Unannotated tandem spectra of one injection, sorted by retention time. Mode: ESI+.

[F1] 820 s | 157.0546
77.038:6%
103.057:15%
127.051:13%
127.083:6%
128.064:100%
129.070:25%
142.102:5%
155.059:9%

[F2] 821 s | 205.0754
103.054:13%
117.070:9%
128.063:49%
129.070:100%
130.072:12%
131.048:10%
145.065:10%
155.062:8%
157.065:60%
187.077:7%

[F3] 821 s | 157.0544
72.935:7%
77.038:6%
103.055:15%
115.056:7%
127.054:18%
128.063:100%
129.067:45%
130.073:5%
131.048:8%
155.063:19%

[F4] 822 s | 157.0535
77.036:10%
103.056:14%
127.054:16%
128.062:100%
129.070:23%
131.049:5%
142.078:5%
145.065:8%
155.061:20%

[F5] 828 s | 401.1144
129.069:36%
149.022:28%
157.065:74%
161.060:20%
175.076:90%
179.033:20%
187.077:100%
188.081:23%
205.086:56%
257.121:27%

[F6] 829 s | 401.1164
129.069:33%
135.044:14%
157.067:62%
161.063:13%
175.075:52%
179.036:11%
187.076:100%
188.080:9%
205.086:40%
257.112:13%

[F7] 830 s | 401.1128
129.070:52%
135.044:13%
149.024:13%
157.066:89%
161.060:29%
175.076:81%
176.081:14%
187.075:100%
205.085:54%
257.115:23%

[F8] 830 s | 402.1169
129.072:37%
145.064:14%
157.065:69%
161.058:15%
175.074:79%
179.035:17%
187.076:100%
188.079:18%
205.088:55%
257.119:20%

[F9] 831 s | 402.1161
129.070:43%
157.065:76%
161.060:14%
175.077:74%
179.036:15%
187.075:100%
188.080:14%
205.088:45%
206.087:13%
257.120:17%

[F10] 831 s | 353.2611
117.067:4%
135.044:100%
136.049:12%
137.060:7%
145.029:5%
149.023:15%
177.055:10%
178.057:3%
203.069:7%
323.092:7%

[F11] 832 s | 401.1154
129.070:41%
135.046:14%
157.065:80%
161.059:28%
175.075:100%
179.035:18%
187.075:100%
188.077:20%
205.087:43%
257.120:16%

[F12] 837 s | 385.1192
135.044:100%
136.048:12%
161.055:14%
165.054:51%
173.060:51%
185.065:11%
203.072:27%
215.070:23%
233.084:11%
349.103:12%

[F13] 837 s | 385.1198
135.045:100%
165.056:59%
173.059:75%
185.059:28%
203.070:62%
215.071:34%
245.084:11%
296.068:19%
297.068:12%
319.098:13%

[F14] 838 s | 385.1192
135.044:100%
136.049:13%
165.056:43%
173.060:72%
185.059:28%
203.071:58%
215.072:33%
245.081:14%
296.066:24%
349.109:13%

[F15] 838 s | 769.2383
135.044:20%
173.060:23%
203.071:54%
215.070:10%
233.080:100%
234.084:18%
263.091:58%
367.118:57%
368.122:14%
385.129:14%

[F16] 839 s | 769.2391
135.043:16%
173.060:22%
203.071:54%
233.081:100%
234.084:14%
263.091:50%
349.109:9%
367.118:54%
368.121:11%
385.128:10%

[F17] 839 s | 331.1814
67.054:14%
81.070:8%
109.101:100%
187.074:8%
205.086:15%
217.083:8%
229.087:12%
231.101:7%
243.101:7%
313.180:13%

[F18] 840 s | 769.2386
135.044:18%
173.060:21%
203.070:54%
233.082:100%
234.083:14%
263.091:60%
349.108:11%
367.118:55%
368.121:11%
385.128:13%

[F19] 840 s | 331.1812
67.055:13%
81.069:7%
109.101:100%
110.105:8%
159.081:8%
187.077:8%
205.085:13%
217.089:7%
229.086:9%
313.182:16%

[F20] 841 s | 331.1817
67.054:15%
81.070:7%
109.101:100%
110.105:10%
159.081:8%
187.074:9%
205.084:17%
229.083:14%
243.101:9%
313.176:15%

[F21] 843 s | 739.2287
135.044:18%
165.055:12%
173.060:32%
203.072:52%
233.081:100%
234.081:17%
263.090:45%
349.105:11%
367.118:47%
368.118:13%

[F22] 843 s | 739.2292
135.044:19%
173.060:25%
203.071:57%
233.080:100%
234.085:18%
263.092:52%
337.106:14%
349.108:10%
367.117:44%
368.118:13%

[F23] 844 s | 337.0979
135.043:100%
185.059:20%
231.078:18%
237.063:14%
261.090:25%
266.059:17%
267.067:14%
277.080:17%
279.063:13%
289.088:35%

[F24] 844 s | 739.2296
135.045:24%
173.060:32%
203.071:74%
233.081:100%
234.084:17%
263.092:52%
337.114:12%
367.119:49%
368.124:13%
385.123:11%

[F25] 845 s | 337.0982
135.045:100%
185.060:23%
187.075:13%
231.083:15%
237.052:17%
261.089:22%
266.057:14%
267.065:24%
277.081:14%
289.086:37%

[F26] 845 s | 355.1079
135.044:100%
136.046:19%
137.060:6%
149.024:24%
150.023:6%
173.060:8%
185.058:6%
266.057:7%
267.066:7%
323.097:5%

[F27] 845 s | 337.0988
135.045:100%
173.059:15%
185.061:31%
231.078:18%
249.084:18%
261.085:41%
267.063:18%
277.088:21%
289.089:38%
319.098:16%

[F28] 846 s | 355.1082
135.044:100%
136.046:17%
137.057:10%
149.025:15%
173.061:5%
185.059:6%
201.054:4%
237.058:6%
266.062:6%
277.086:7%

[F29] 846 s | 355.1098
135.045:100%
136.048:19%
137.059:8%
149.025:13%
173.060:6%
185.058:5%
203.076:4%
267.064:7%
289.086:8%
323.089:4%

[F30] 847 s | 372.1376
135.045:100%
136.049:18%
149.022:20%
151.039:25%
161.060:16%
173.061:73%
174.062:18%
185.058:19%
187.078:16%
203.071:22%

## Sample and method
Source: Eremophila calorhabdos
Instrument: micrOTOF-Q II
Study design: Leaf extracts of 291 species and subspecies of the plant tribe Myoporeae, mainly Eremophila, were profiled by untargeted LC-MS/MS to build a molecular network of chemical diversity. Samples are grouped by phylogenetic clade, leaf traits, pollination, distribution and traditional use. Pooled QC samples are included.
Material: leaf extract
Phylogenetic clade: h14
Setting: eremean
Study: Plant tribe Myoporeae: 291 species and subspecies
